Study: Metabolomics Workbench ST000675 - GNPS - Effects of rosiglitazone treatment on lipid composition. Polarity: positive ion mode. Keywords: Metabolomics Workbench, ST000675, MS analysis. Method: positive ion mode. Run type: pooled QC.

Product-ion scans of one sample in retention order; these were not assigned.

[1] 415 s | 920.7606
277.217;3
573.490;5
587.471;7
589.479;7
591.497;15
593.457;4
601.458;3
603.450;3
605.489;5
611.463;13
629.480;22
743.582;6
753.620;5
767.617;8
849.654;3
849.688;7
867.705;100
885.720;50
902.758;4
920.749;79

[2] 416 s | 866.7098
279.231;4
301.077;3
309.276;4
439.327;4
459.218;8
463.334;2
479.335;2
493.396;13
507.371;26
519.446;6
533.422;5
535.425;7
547.382;11
549.413;7
549.486;4
585.461;5
587.476;4
593.432;5
604.521;4
617.523;24
619.523;5
627.543;6
681.572;22
681.597;5
755.614;6
763.456;20
785.672;6
789.623;21
797.662;15
806.489;30
806.531;10
813.650;21
831.668;18
831.693;4
849.631;3
866.697;100

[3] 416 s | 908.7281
293.209;4
293.221;2
327.070;7
467.371;3
517.354;6
538.221;2
542.256;3
547.468;10
549.468;2
561.449;2
562.456;3
563.455;8
563.482;13
577.446;4
582.507;4
587.464;6
589.492;1
590.499;2
599.422;3
601.411;2
601.448;6
605.480;19
617.426;5
617.460;7
617.478;3
617.522;4
629.480;4
635.455;5
773.589;5
837.661;2
848.473;6
855.657;2
857.682;8
857.709;9
873.678;24
908.719;100

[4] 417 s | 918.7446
275.203;3
293.213;2
353.279;3
505.360;3
569.445;3
573.487;2
575.495;2
575.508;2
587.464;7
589.484;10
591.505;5
603.464;9
609.463;5
611.471;2
627.458;13
629.473;6
631.506;3
647.496;2
669.542;2
759.574;2
785.625;3
847.688;3
865.694;18
882.719;2
883.633;3
883.698;49
900.715;9
900.764;2
901.694;5
901.723;5
918.733;100

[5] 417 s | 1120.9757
285.241;19
309.277;14
311.262;14
337.271;23
339.294;10
521.458;30
547.473;63
556.482;22
556.509;10
565.475;4
582.511;100
599.533;5
1103.263;13
1120.992;5

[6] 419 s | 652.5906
88.075;11
88.114;100
311.302;3
339.286;10
501.391;9
617.450;13
617.513;25
617.534;4
634.649;9
635.527;18
652.583;79

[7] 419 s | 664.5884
55.063;1
83.087;4
100.114;36
277.228;3
283.178;2
293.177;3
294.188;4
309.280;8
309.294;2
311.295;13
319.188;7
320.193;1
320.207;4
376.228;4
547.545;2
549.490;9
551.317;5
604.439;26
608.400;2
629.510;2
629.539;10
646.527;3
646.598;2
647.544;5
647.566;2
664.587;100

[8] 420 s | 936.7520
313.273;2
467.374;3
481.388;1
487.347;2
511.382;2
527.376;3
529.390;2
545.372;3
573.486;2
575.516;1
587.454;2
589.475;6
591.493;4
605.476;2
611.465;4
625.525;2
627.463;3
629.473;2
629.495;1
645.468;5
715.573;1
743.569;2
753.602;5
759.589;2
761.595;3
767.620;8
783.617;4
801.611;2
849.707;4
865.674;2
867.706;23
882.683;1
883.699;10
901.708;8
918.737;2
936.745;100

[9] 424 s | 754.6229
171.107;3
227.129;13
363.295;4
364.258;6
364.291;4
365.263;8
366.265;4
389.307;11
390.309;25
391.308;14
455.333;11
463.346;8
481.356;35
483.370;21
509.386;7
549.489;28
613.554;100
719.581;31

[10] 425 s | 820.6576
184.073;37
635.591;12
679.565;9
762.598;100

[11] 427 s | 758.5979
184.074;20
617.552;24
758.597;100

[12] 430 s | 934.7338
179.144;2
277.221;2
283.262;1
291.190;2
293.211;3
309.275;1
465.358;2
467.376;2
505.366;2
505.389;1
529.377;1
543.362;3
573.485;3
573.512;1
575.503;2
575.522;1
589.481;9
591.504;4
603.465;5
605.474;7
619.462;1
625.459;1
627.465;10
643.451;7
643.472;3
661.441;2
761.567;1
799.595;2
799.625;2
865.708;5
881.689;7
883.652;1
883.692;11
899.700;10
917.736;2
934.735;100

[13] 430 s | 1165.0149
574.519;100
613.477;83
720.576;6
1164.999;43

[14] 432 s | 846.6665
184.074;14
661.607;4
788.618;100
846.656;53

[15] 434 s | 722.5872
579.534;10
580.540;16
581.542;100

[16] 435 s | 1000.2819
207.033;10
268.002;16
281.049;52
283.054;29
283.265;12
309.272;13
341.017;47
342.024;13
355.069;39
355.090;34
356.072;41
357.067;27
357.075;14
371.101;92
372.100;44
372.118;9
417.064;10
429.089;100
430.074;10
431.092;5
445.102;46
446.123;13
447.106;5
503.115;35
505.110;27
692.017;13
790.516;14
965.238;64
965.268;23

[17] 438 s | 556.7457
257.212;15
283.221;14
283.235;14
285.233;14
285.249;6
285.256;7
311.257;22
313.263;8
313.279;29
339.289;12
489.469;5
521.456;100
521.530;9
538.546;25
539.444;4
539.467;7
539.493;7

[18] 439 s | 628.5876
88.114;100
309.035;3
311.233;3
313.288;11
593.514;15
611.506;9
628.597;69

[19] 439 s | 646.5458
104.996;3
137.136;3
163.149;3
201.160;3
203.180;7
215.184;5
267.211;3
269.224;5
287.239;17
295.244;3
299.260;16
313.259;5
313.275;8
325.270;59
327.291;11
337.279;4
361.279;12
387.294;5
525.482;8
563.462;3
564.467;73
611.507;89
628.575;7
629.516;61
646.538;100

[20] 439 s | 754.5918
266.282;3
307.301;3
332.296;4
337.275;35
339.290;10
362.278;4
363.291;100
364.261;15
365.306;36
390.280;18
391.322;39
392.295;47
418.309;19
455.338;4
460.276;4
466.343;4
481.351;11
483.359;4
486.297;9
549.486;3
577.525;9
613.555;74
719.596;10
736.571;6
737.531;7
737.555;4

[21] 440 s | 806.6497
125.002;9
184.072;100
185.080;12
225.117;5
227.127;12
361.272;7
362.264;9
391.293;9
445.325;7
489.363;27
491.359;15
493.390;26
505.332;7
505.358;7
507.372;83
509.365;8
509.387;53
515.376;9
517.381;5
533.388;12
535.418;5
561.425;11
575.518;19
601.524;47
603.531;6
665.587;26
711.374;6
748.581;6
748.619;6
753.600;11
771.585;13
771.617;42
771.639;6
789.631;46

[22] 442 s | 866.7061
184.075;9
313.278;4
465.357;3
505.393;2
521.453;9
521.471;2
535.433;13
547.398;6
547.474;4
559.438;8
561.444;3
563.466;22
565.413;3
575.435;20
575.512;3
577.441;4
587.473;4
589.484;5
591.495;7
592.433;4
593.448;3
603.481;2
603.532;4
605.493;9
605.554;9
681.583;3
731.574;2
779.582;4
813.677;8
813.713;5
815.685;8
831.661;24
831.698;6
848.666;3
849.681;3
866.699;100

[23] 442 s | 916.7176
179.146;2
277.219;3
279.229;1
291.196;2
293.221;2
309.281;8
571.464;3
573.486;1
575.502;6
587.452;2
587.478;2
589.479;13
590.480;1
591.489;2
591.513;3
599.435;2
603.467;6
605.479;10
611.470;2
617.448;5
627.463;2
634.484;1
643.456;16
645.473;3
814.589;3
821.474;2
828.602;1
863.543;2
863.601;1
863.677;2
863.701;1
865.715;2
881.687;27
899.699;28
913.779;1
916.716;100

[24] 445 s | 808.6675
184.073;3
262.245;2
263.230;2
264.271;4
491.370;3
491.394;3
493.390;10
495.412;7
507.372;15
509.341;3
509.371;11
517.405;3
519.393;3
519.407;2
535.376;2
535.395;4
537.385;2
549.484;2
575.496;3
577.507;4
593.525;2
601.523;4
603.535;3
610.586;2
619.531;7
628.601;8
667.541;1
667.566;3
750.634;2
773.623;8
790.588;1
790.655;27
791.570;2
791.633;5
791.667;3
808.658;100

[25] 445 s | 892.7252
179.145;9
277.213;8
309.283;9
311.256;11
437.323;11
491.374;11
503.379;11
547.472;30
549.483;21
559.433;8
561.448;32
563.464;62
565.488;10
573.493;7
577.471;11
583.433;14
585.453;21
587.467;14
589.492;23
593.439;8
599.513;10
601.446;36
603.465;17
613.483;22
619.449;11
621.479;11
629.478;38
757.588;12
821.676;9
823.694;9
839.671;25
839.699;20
841.696;31
857.685;100
875.666;14
889.856;12

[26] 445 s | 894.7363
261.224;3
313.273;3
439.341;2
463.340;5
467.374;7
471.347;2
475.339;3
489.358;5
491.379;2
503.370;11
507.409;5
547.474;13
549.483;2
563.469;3
565.482;2
567.433;2
569.462;4
573.487;5
575.512;3
585.447;10
589.477;3
591.500;3
603.467;6
709.608;3
713.576;3
717.563;3
727.585;4
741.590;3
741.619;3
745.600;3
759.614;13
823.688;6
825.698;32
841.684;20
859.698;7
894.738;100

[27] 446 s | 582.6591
59.061;5
123.119;5
165.094;5
285.246;35
311.258;43
337.270;26
339.293;3
429.365;12
547.472;100
547.592;4
549.490;7
549.502;7
565.482;5
565.505;17

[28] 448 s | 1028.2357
177.112;2
227.201;11
309.280;15
353.305;1
1019.727;7
1024.890;2
1028.242;100

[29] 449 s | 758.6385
171.101;2
184.074;17
227.130;8
228.131;6
229.136;2
239.235;2
313.272;3
425.306;1
457.359;2
467.362;2
483.370;10
484.372;35
485.375;31
523.471;2
551.501;5
552.507;15
553.511;22
573.486;2
578.577;2
579.510;1
596.600;5
599.498;1
617.577;2
617.592;2
723.602;43
741.602;2
741.629;2
758.637;100

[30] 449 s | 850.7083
184.074;21
309.283;4
311.275;5
493.346;5
517.349;10
519.448;38
521.454;20
531.417;7
533.386;6
535.426;15
547.357;8
547.466;14
551.397;5
551.429;5
559.442;26
561.446;18
563.464;24
565.504;5
575.497;13
577.449;7
577.514;17
587.459;9
587.489;6
589.496;15
591.507;16
601.522;8
603.531;11
615.491;12
790.432;5
797.648;16
797.682;9
815.673;100
832.679;8
832.691;10
833.677;31
844.935;4
